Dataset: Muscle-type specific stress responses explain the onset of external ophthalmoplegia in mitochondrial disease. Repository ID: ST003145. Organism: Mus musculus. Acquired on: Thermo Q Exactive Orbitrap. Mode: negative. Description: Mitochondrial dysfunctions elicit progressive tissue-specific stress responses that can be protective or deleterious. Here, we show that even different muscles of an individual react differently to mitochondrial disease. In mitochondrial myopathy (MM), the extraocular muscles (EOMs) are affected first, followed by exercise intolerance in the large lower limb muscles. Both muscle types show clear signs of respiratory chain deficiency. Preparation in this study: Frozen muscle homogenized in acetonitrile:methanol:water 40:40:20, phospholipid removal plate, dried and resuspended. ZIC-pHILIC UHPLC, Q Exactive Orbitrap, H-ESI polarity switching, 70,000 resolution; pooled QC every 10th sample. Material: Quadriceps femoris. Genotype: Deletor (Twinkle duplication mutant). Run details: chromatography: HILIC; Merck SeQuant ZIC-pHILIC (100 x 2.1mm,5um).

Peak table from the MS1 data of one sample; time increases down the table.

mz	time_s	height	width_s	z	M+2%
60.980	844	7.1e6	6	-	-
209.030	845	3.2e5	7	-	-
84.009	846	1.6e6	159	-	-
102.056	846	1.9e5	10	-	-
59.014	852	2.8e6	36	-	-
89.047	852	3.8e5	89	-	-
103.041	853	3.7e5	80	-	-
143.108	854	3.3e5	22	-	-
91.668	858	2.3e5	12	-	-
89.002	859	3.5e5	53	-	-
61.006	860	8.0e6	7	-	-
96.970	863	4.0e6	23	-	-
61.057	863	4.8e5	32	-	-
292.924	863	2.4e5	7	-	-
74.994	865	6.6e5	11	-	-
157.124	866	4.8e5	67	-	-
61.005	870	7.4e6	5	-	-
256.236	870	2.6e5	6	-	-
101.025	873	2.2e5	14	-	-
209.030	877	3.5e5	18	-	-
283.264	877	3.0e5	11	-	-
213.079	879	3.3e5	18	-	-
89.048	881	2.6e5	7	-	-
143.108	883	2.7e5	14	-	-
96.970	885	3.2e6	6	-	-
91.029	889	5.0e5	80	-	-
60.011	893	3.9e5	11	-	-
59.014	897	3.1e6	99	-	-
74.025	897	2.9e5	50	-	-
209.031	900	3.4e5	26	-	-
237.125	903	2.9e5	16	-	-
60.021	904	3.3e5	51	-	-
154.062	906	3.0e5	11	-	-
85.030	908	2.5e5	19	-	-
62.013	910	3.2e5	11	-	-
60.022	910	2.9e5	7	-	-
114.056	910	2.5e5	8	-	-
133.014	911	3.4e5	19	-	-
61.007	917	2.9e6	6	-	-
61.006	919	5.4e6	7	-	-
192.023	922	3.8e5	12	-	-
283.265	922	3.5e5	11	-	-
59.997	926	3.7e5	56	-	-
136.950	926	3.2e5	11	-	-
115.040	928	3.3e5	21	-	-
89.047	931	3.3e5	26	-	-
135.066	934	2.6e5	15	-	-
59.985	935	4.2e5	85	-	-
131.083	938	1.1e6	17	-	-
85.030	938	2.4e5	19	-	-
133.014	939	3.9e5	22	-	-
174.102	942	2.5e5	9	-	-
174.108	943	7.9e5	15	-	-
61.007	946	3.2e6	7	-	-
60.010	947	3.5e5	7	-	-
271.081	947	3.2e5	21	-	-
256.236	947	2.2e5	11	-	-
74.025	952	2.9e5	14	-	-
61.006	954	8.1e6	6	-	-
101.061	954	3.4e5	101	-	-
84.009	957	1.4e6	127	-	-
60.998	959	1.4e6	16	-	-
78.959	961	2.7e5	8	-	-
91.668	962	1.9e5	23	-	-
115.040	965	2.9e5	18	-	-
60.011	966	4.0e5	10	-	-
89.047	976	3.9e5	48	-	-
62.013	976	3.7e5	23	-	-
194.947	977	5.1e5	39	-	-
114.056	977	2.6e5	8	-	-
78.959	978	3.2e5	52	-	-
101.025	979	3.4e5	32	-	-
89.028	980	4.5e5	24	-	-
135.066	985	2.7e5	32	-	-
192.023	986	2.5e5	25	-	-
89.022	990	4.3e5	16	-	-
136.950	990	2.7e5	11	-	-
89.002	994	3.6e5	65	-	-
143.108	996	4.0e5	50	-	-
59.025	998	5.1e5	44	-	-
85.030	1000	2.9e5	23	-	-
61.012	1003	4.4e5	8	-	-
60.009	1004	8.3e5	11	-	-
60.988	1008	1.8e6	14	-	-
61.012	1008	4.2e5	5	-	-
237.125	1010	2.1e5	8	-	-
60.980	1013	5.6e6	7	-	-
60.991	1014	3.8e6	7	-	-
89.022	1014	3.9e5	12	-	-
59.014	1019	3.2e6	32	-	-
89.028	1019	5.8e5	13	-	-
75.009	1021	5.1e5	101	-	-
101.061	1022	3.5e5	40	-	-
78.959	1034	3.2e5	12	-	-
130.087	1037	6.7e5	84	-	-
136.950	1039	2.8e5	12	-	-
59.014	1040	3.0e6	13	-	-
62.013	1040	4.5e5	36	-	-
115.040	1043	3.0e5	25	-	-
60.980	1044	5.3e6	6	-	-
